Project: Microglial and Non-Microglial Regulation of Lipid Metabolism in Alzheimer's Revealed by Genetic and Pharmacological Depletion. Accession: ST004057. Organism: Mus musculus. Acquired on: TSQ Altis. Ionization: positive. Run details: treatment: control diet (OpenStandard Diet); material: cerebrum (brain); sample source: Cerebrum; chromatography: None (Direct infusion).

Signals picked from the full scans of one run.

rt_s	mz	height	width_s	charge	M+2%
387	988.4	1.7e5	10	-	-
387	966.2	1.5e5	14	-	-
390	639.8	1.7e5	20	-	-
390	981.2	1.7e5	6	-	-
390	992.3	1.6e5	5	-	-
390	642.8	1.3e5	9	-	-
390	907.1	1.6e5	4	-	-
395	965.2	1.5e5	3	-	-
396	989.3	1.6e5	3	-	-
396	610.7	9.9e4	10	-	-
398	620.8	1.4e5	7	-	-
399	857.3	1.6e5	7	-	-
400	889.1	1.7e5	8	-	-
401	845.2	1.6e5	10	-	-
402	921.1	1.5e5	5	-	-
403	916.2	1.7e5	5	-	-
404	976.0	1.6e5	11	-	-
404	960.2	1.2e5	6	-	-
406	639.9	1.6e5	11	-	-
406	992.1	1.7e5	14	-	-
408	706.0	1.5e5	6	-	-
409	926.6	1.6e5	6	-	-
409	623.8	1.5e5	6	-	-
410	640.3	1.5e5	7	-	-
414	686.0	1.6e5	7	-	-
414	921.3	1.5e5	3	-	-
